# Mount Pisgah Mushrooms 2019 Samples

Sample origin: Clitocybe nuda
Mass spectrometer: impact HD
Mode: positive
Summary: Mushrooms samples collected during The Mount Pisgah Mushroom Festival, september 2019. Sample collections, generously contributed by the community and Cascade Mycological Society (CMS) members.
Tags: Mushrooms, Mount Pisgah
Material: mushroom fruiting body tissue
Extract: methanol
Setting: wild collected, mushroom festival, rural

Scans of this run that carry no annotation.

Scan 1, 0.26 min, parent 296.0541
MZ & rel_int \\
70.030 & 0.025 \\
71.040 & 0.048 \\
84.048 & 0.021 \\
84.998 & 0.022 \\
86.065 & 0.344 \\
104.078 & 1.000 \\
105.082 & 0.056 \\
116.042 & 0.055 \\
117.978 & 0.053 \\
130.024 & 0.026 \\
154.063 & 0.020 \\
161.973 & 0.177 \\
163.970 & 0.026 \\
212.110 & 0.021 \\
230.122 & 0.075 \\
236.976 & 0.204 \\
258.117 & 0.025 \\
259.122 & 0.024 \\
260.098 & 0.023 \\
296.054 & 0.066 \\

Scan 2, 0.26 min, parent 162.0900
MZ & rel_int \\
60.045 & 0.033 \\
84.015 & 0.022 \\
84.997 & 0.549 \\
85.998 & 0.020 \\
98.029 & 0.025 \\
102.062 & 0.724 \\
103.010 & 0.697 \\
104.015 & 0.027 \\
162.090 & 1.000 \\

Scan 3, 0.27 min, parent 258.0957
MZ & rel_int \\
71.040 & 0.027 \\
84.050 & 0.041 \\
86.065 & 0.265 \\
98.954 & 0.130 \\
104.078 & 0.757 \\
105.082 & 0.036 \\
110.042 & 0.040 \\
124.013 & 1.000 \\
124.973 & 0.975 \\
125.016 & 0.058 \\
142.986 & 0.026 \\
166.040 & 0.145 \\
184.053 & 0.652 \\
185.057 & 0.023 \\
258.095 & 0.057 \\

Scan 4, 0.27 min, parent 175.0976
MZ & rel_int \\
68.018 & 0.028 \\
70.031 & 1.000 \\
71.035 & 0.043 \\
72.047 & 0.057 \\
98.030 & 0.029 \\
112.058 & 0.044 \\
115.062 & 0.025 \\
116.043 & 0.174 \\
118.058 & 0.040 \\
130.072 & 0.230 \\
158.068 & 0.076 \\
175.099 & 0.044 \\

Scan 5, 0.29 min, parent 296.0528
MZ & rel_int \\
71.037 & 0.028 \\
84.049 & 0.022 \\
86.065 & 0.228 \\
104.077 & 1.000 \\
105.081 & 0.045 \\
116.043 & 0.042 \\
117.977 & 0.039 \\
130.023 & 0.028 \\
144.038 & 0.020 \\
158.058 & 0.031 \\
161.973 & 0.161 \\
230.121 & 0.063 \\
236.976 & 0.246 \\
242.086 & 0.040 \\
258.123 & 0.023 \\
260.098 & 0.038 \\
296.052 & 0.089 \\

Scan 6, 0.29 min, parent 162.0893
MZ & rel_int \\
60.048 & 0.019 \\
84.012 & 0.029 \\
84.050 & 0.028 \\
84.997 & 0.476 \\
86.001 & 0.030 \\
98.029 & 0.026 \\
102.029 & 0.027 \\
102.062 & 0.825 \\
103.009 & 0.908 \\
103.063 & 0.043 \\
104.013 & 0.025 \\
162.089 & 1.000 \\

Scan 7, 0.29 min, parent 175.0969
MZ & rel_int \\
70.031 & 1.000 \\
71.033 & 0.036 \\
72.046 & 0.036 \\
112.058 & 0.055 \\
116.042 & 0.121 \\
118.060 & 0.033 \\
130.071 & 0.256 \\
158.069 & 0.047 \\
175.097 & 0.073 \\

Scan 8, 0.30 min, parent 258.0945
MZ & rel_int \\
84.049 & 0.039 \\
86.065 & 0.265 \\
98.954 & 0.146 \\
104.078 & 0.727 \\
105.081 & 0.031 \\
124.012 & 0.749 \\
124.973 & 1.000 \\
125.015 & 0.048 \\
125.976 & 0.023 \\
130.059 & 0.021 \\
142.985 & 0.022 \\
166.040 & 0.126 \\
184.052 & 0.600 \\
185.055 & 0.027 \\
258.095 & 0.054 \\

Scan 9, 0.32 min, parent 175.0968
MZ & rel_int \\
70.030 & 1.000 \\
71.036 & 0.070 \\
72.047 & 0.177 \\
80.017 & 0.024 \\
84.011 & 0.022 \\
84.049 & 0.050 \\
87.012 & 0.044 \\
88.048 & 0.022 \\
97.044 & 0.026 \\
98.031 & 0.023 \\
99.013 & 0.029 \\
110.071 & 0.022 \\
112.047 & 0.031 \\
112.060 & 0.037 \\
116.042 & 0.158 \\
128.044 & 0.048 \\
128.080 & 0.031 \\
130.071 & 0.193 \\
134.053 & 0.081 \\
158.064 & 0.031 \\
175.099 & 0.043 \\

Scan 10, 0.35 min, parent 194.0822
MZ & rel_int \\
68.017 & 0.051 \\
68.999 & 0.064 \\
69.034 & 0.027 \\
70.032 & 0.060 \\
72.009 & 0.024 \\
80.017 & 0.063 \\
81.001 & 0.113 \\
84.054 & 0.024 \\
86.065 & 0.336 \\
87.013 & 0.021 \\
91.008 & 0.038 \\
95.030 & 0.031 \\
98.029 & 0.230 \\
99.014 & 0.073 \\
100.011 & 0.023 \\
105.040 & 0.043 \\
107.020 & 0.026 \\
110.042 & 0.022 \\
116.043 & 0.051 \\
117.027 & 0.041 \\
121.046 & 0.044 \\
125.042 & 0.025 \\
126.045 & 0.024 \\
131.034 & 0.025 \\
132.076 & 0.171 \\
134.055 & 1.000 \\
135.063 & 0.080 \\
136.037 & 0.051 \\
140.046 & 0.047 \\
147.064 & 0.032 \\
149.084 & 0.039 \\
150.072 & 0.021 \\
152.068 & 0.413 \\
158.074 & 0.029 \\
176.070 & 0.058 \\

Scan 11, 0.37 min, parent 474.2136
MZ & rel_int \\
86.065 & 0.667 \\
87.068 & 0.053 \\
129.075 & 0.021 \\
132.076 & 1.000 \\
133.080 & 0.098 \\
136.036 & 0.204 \\
137.020 & 0.039 \\
152.033 & 0.052 \\
238.055 & 0.020 \\
268.089 & 0.087 \\

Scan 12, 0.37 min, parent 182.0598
MZ & rel_int \\
77.006 & 0.065 \\
91.023 & 1.000 \\
92.027 & 0.057 \\
95.019 & 0.385 \\
96.022 & 0.025 \\
103.026 & 0.022 \\
105.015 & 0.072 \\
107.020 & 0.158 \\
108.053 & 0.022 \\
109.036 & 0.039 \\
118.038 & 0.066 \\
119.022 & 0.572 \\
120.025 & 0.030 \\
123.017 & 0.395 \\
124.021 & 0.036 \\
136.050 & 0.577 \\
137.055 & 0.035 \\
147.018 & 0.057 \\
165.033 & 0.020 \\
